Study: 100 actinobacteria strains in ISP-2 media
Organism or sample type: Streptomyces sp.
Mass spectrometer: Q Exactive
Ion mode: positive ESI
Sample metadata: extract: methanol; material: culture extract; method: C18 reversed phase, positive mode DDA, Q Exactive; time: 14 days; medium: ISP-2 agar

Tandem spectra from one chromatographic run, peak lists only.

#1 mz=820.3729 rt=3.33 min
166.0862:219 201.1232:251 487.2184:214 489.2343:953 515.2132:925 574.2505:407 584.2352:241 602.2455:999 620.2559:589 820.3718:287

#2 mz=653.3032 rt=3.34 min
177.0546:116 201.1232:437 203.0700:84 221.0808:67 283.1287:36 284.0915:45 302.1021:249 320.1127:999 321.1161:96 334.1971:185

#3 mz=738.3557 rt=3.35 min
177.0544:80 201.1231:272 203.0699:58 219.1337:232 221.0806:45 301.1391:50 302.1020:193 320.1125:999 321.1158:95 419.2496:207

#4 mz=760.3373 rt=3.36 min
201.1232:33 323.2052:37 360.1057:43 423.2211:83 460.2054:48 542.2099:25 560.2211:121 660.3212:295 661.3245:64 760.3370:999

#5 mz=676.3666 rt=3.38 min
144.1020:87 201.1232:873 234.1236:608 243.1339:999 244.1376:65 283.1287:64 316.1292:72 401.2401:70 434.2397:532 435.2410:76

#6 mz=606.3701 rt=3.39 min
165.1021:49 183.1127:44 201.1231:746 202.1266:90 243.1337:999 244.1374:58 271.1649:58 401.2391:75 405.2106:156 505.2263:84

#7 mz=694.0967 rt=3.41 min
137.0234:125 224.0553:320 384.0170:179 402.0275:360 425.0434:274 443.0540:348 453.0385:202 471.0490:999 472.0516:151 489.0595:386

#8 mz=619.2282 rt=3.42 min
166.0862:95 200.0916:80 201.1232:525 219.1339:211 283.1285:62 301.1392:83 383.2544:42 401.2397:208 419.2498:263 619.2298:999

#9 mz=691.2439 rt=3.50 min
375.0991:82 391.0949:156 408.0978:103 473.1603:265 490.1873:510 544.1972:336 572.1927:999 573.1956:170 673.2332:126 691.2402:151

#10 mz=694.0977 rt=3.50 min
206.0448:131 224.0553:350 384.0167:190 402.0274:353 425.0433:295 443.0540:324 453.0382:254 471.0490:999 472.0520:140 489.0596:353

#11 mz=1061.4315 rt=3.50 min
170.0448:102 185.1284:134 201.1233:216 267.1339:573 385.2446:999 386.2483:94 467.1088:125 554.1406:111 572.1511:381 659.1831:103

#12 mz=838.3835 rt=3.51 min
201.1234:352 283.1288:118 333.1082:999 334.1114:97 401.2397:131 420.1402:108 438.1508:505 451.2189:115 533.2240:335 638.2665:151

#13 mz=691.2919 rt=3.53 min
391.0950:140 408.0977:57 473.1606:100 490.1873:337 491.1906:50 544.1974:140 572.1926:425 573.1956:84 673.2819:62 691.2888:999

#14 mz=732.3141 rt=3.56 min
271.0237:81 358.0557:92 397.1533:109 414.1561:52 473.1600:51 490.1873:215 544.1969:54 572.1929:235 714.3032:112 732.3141:999

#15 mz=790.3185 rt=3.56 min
454.1506:144 472.1617:164 473.1607:206 490.1872:505 544.1976:283 572.1927:965 573.1957:163 690.3032:388 772.3075:142 790.3189:999

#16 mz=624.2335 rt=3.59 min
187.1077:566 201.1233:630 206.1175:191 271.0535:701 289.0642:124 305.1495:999 320.1815:236 370.0856:361 388.0963:463 406.1067:506

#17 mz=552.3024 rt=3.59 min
151.0866:49 166.0863:999 167.0896:55 169.0972:49 201.1233:77 269.1132:135 283.1288:400 284.1323:37 309.1420:202 469.2294:118

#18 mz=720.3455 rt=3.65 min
177.0546:115 201.1232:448 203.0701:79 221.0808:63 283.1287:82 284.0917:38 302.1022:242 320.1128:999 321.1162:87 401.2393:167

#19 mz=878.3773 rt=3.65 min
201.1232:632 283.1285:107 373.1031:190 401.2392:312 432.1399:999 433.1432:109 450.1506:192 460.1346:351 478.1454:725 479.1485:74

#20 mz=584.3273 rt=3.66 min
154.0862:157 166.0863:999 182.0811:779 183.0845:414 184.0967:144 201.1232:356 267.1339:112 283.1287:607 284.1322:250 301.1393:346

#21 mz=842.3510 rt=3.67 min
414.1599:150 459.1815:169 470.1500:415 487.1765:999 504.2028:150 555.2391:190 572.2657:192 589.2922:373 617.2872:675 712.2400:393

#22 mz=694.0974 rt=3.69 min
206.0448:143 224.0554:359 384.0170:186 402.0275:350 425.0434:273 443.0541:371 453.0383:245 471.0490:999 472.0523:150 489.0597:343

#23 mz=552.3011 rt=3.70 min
151.0865:50 166.0862:999 167.0895:57 169.0971:44 201.1231:56 269.1130:154 283.1287:353 284.1323:31 309.1419:45 469.2290:96

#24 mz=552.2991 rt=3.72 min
151.0865:36 166.0862:999 167.0896:53 187.1076:49 201.1231:36 224.0553:106 269.1130:238 283.1287:198 309.1419:169 469.2292:81

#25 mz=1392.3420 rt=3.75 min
137.0233:82 178.0499:32 196.0604:139 206.0448:115 224.0553:999 242.0659:80 293.0768:37 447.1035:158

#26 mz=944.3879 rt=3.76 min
201.1233:999 283.1288:130 401.2395:470 421.1028:280 445.1234:179 457.1241:381 498.1508:234 508.1347:119 526.1454:380 544.1559:972

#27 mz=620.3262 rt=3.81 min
405.2107:86 505.2268:801 506.2298:107 588.3000:110 620.3264:999

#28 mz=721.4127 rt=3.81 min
185.1284:159 201.1232:431 204.1380:83 219.1340:175 285.1446:99 303.1702:999 304.1736:151 385.2445:241 403.2550:183 419.2498:187

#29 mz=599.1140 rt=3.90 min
166.0863:153 178.0498:49 224.0553:999 225.0587:66 271.0236:646 272.0269:52 283.1287:154 330.0608:119 358.0556:218 483.2447:55

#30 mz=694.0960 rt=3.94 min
224.0553:395 384.0172:175 402.0273:420 425.0430:304 443.0540:389 453.0379:273 471.0489:999 472.0516:180 489.0596:381 540.0706:143

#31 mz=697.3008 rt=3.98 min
201.1231:253 319.1654:155 383.1257:106 465.1926:176 482.2183:376 536.2294:260 564.2238:855 565.2277:176 679.2878:163 697.2996:999

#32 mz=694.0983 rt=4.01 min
206.0448:143 224.0554:395 384.0173:185 402.0277:334 425.0432:262 443.0544:339 453.0391:239 471.0493:999 472.0526:154 489.0596:392

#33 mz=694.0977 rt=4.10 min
201.1233:210 224.0553:360 384.0171:242 402.0275:396 425.0432:298 443.0543:351 453.0384:322 471.0490:999 472.0519:180 489.0596:383

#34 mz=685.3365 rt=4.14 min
323.1420:44 385.1417:83 402.1447:37 467.2072:60 484.2341:272 538.2443:92 566.2396:326 567.2429:60 667.3274:61 685.3354:999

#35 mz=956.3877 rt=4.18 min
166.0862:107 185.1284:145 201.1232:285 267.1339:567 385.2446:999 467.1082:136 485.1190:141 554.1406:131 572.1512:227 690.2625:129

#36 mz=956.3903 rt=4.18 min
166.0862:147 168.1021:129 185.1285:165 201.1232:353 267.1339:706 385.2445:999 485.1192:182 554.1404:147 572.1509:228 690.2609:172

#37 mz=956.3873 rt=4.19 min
166.0863:118 185.1282:131 201.1233:288 267.1338:617 385.2444:999 485.1190:165 526.1454:128 554.1408:157 572.1511:219 690.2604:146

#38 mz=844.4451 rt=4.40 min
165.1023:105 166.0863:484 183.1128:127 184.0968:109 201.1233:177 283.1288:999 284.1324:72 301.1393:86 483.2450:778 484.2484:90

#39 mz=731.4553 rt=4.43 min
165.1022:46 183.1128:50 201.1232:999 219.1339:279 301.1394:64 313.2120:454 314.2155:40 401.2394:308 419.2499:332 513.3279:52

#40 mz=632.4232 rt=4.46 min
165.1021:44 183.1128:39 201.1232:999 202.1268:52 313.2120:358 314.2153:42 320.2179:168 401.2392:171

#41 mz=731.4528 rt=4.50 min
165.1023:46 183.1127:56 201.1232:999 219.1339:254 301.1389:74 313.2120:465 314.2149:58 401.2393:281 419.2499:334 513.3277:51

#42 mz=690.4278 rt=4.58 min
165.1024:53 183.1126:50 201.1232:999 219.1339:166 301.1392:54 334.1971:283 339.2277:321 357.2383:348 401.2395:152 557.3541:108

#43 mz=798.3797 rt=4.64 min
454.1504:123 472.1611:120 481.2226:134 498.2499:364 552.2601:151 580.2556:757 581.2582:121 698.3660:366 780.3640:144 798.3779:999

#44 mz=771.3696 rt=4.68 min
355.1186:84 370.1066:70 454.1506:79 538.2819:78 556.2922:220 610.3013:118 638.2971:540 639.2993:93 753.3603:316 771.3707:999

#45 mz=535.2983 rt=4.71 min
201.1233:48 210.0736:104 291.1313:49 309.1419:728 310.1454:56 517.2892:31 535.2986:999

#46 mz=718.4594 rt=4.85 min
165.1023:56 201.1232:999 219.1339:164 283.1284:54 301.1394:45 334.1971:233 367.2589:247 385.2695:294 401.2393:151 585.3859:79

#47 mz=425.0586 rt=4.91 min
101.0596:45 113.0596:116 123.0415:88 123.0803:107 125.0210:40 131.0706:42 363.0583:175 381.0694:999 382.0725:111 425.0595:337

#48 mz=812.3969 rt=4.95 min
454.1509:104 472.1616:104 495.2383:107 512.2654:350 566.2758:153 594.2710:669 595.2744:114 712.3814:318 794.3866:121 812.3975:999

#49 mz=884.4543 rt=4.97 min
454.1502:77 472.1624:86 566.3125:256 584.3239:162 648.3186:171 666.3290:404 667.3319:78 784.4394:214 866.4461:116 884.4550:999

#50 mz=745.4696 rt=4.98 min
165.1023:51 183.1128:48 201.1233:999 202.1265:48 219.1340:244 301.1393:72 327.2278:420 328.2316:51 401.2396:252 419.2500:303

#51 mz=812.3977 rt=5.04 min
454.1513:100 472.1611:100 495.2389:113 512.2653:323 566.2761:142 594.2711:623 595.2742:126 712.3817:333 794.3867:121 812.3973:999

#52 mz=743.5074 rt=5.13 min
167.0701:86 185.1281:190 201.1230:224 211.0964:77 219.1337:187 226.2162:101 325.2483:999 326.2514:129 385.2444:365 419.2496:221

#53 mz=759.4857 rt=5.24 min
165.1022:52 183.1127:59 201.1232:999 202.1267:47 219.1339:278 301.1392:64 341.2433:440 342.2468:44 401.2393:266 419.2498:316

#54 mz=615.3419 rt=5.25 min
118.0862:261 143.1179:642 154.0320:570 171.1127:305 189.1233:631 200.0374:910 210.1852:338 211.1692:502 228.1958:999 246.2062:265

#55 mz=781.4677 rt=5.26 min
223.1051:12 323.2059:28 381.2368:29 423.2214:78 481.3358:32 581.3512:79 623.3361:34 681.4520:238 682.4550:47 781.4676:999

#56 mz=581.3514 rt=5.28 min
123.0802:25 281.2198:62 323.2049:26 381.2358:186 382.2401:16 423.2209:49 424.2284:22 481.3361:351 482.3396:49 581.3519:999

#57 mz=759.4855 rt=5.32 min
183.1125:46 201.1232:999 202.1266:45 219.1339:298 301.1394:54 341.2434:421 342.2471:47 401.2393:235 419.2499:314 541.3588:40

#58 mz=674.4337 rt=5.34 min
165.1022:47 183.1127:42 201.1232:999 202.1267:44 334.1971:168 341.2433:309 342.2468:33 401.2393:162

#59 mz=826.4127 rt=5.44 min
472.1617:95 509.2530:78 526.2809:364 554.1675:96 580.2917:127 608.2866:690 609.2896:118 726.3966:323 808.4034:118 826.4129:999

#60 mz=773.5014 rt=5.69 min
165.1022:50 183.1129:61 201.1232:999 202.1269:51 219.1339:296 283.1285:41 301.1390:53 355.2590:431 401.2393:283 419.2498:377
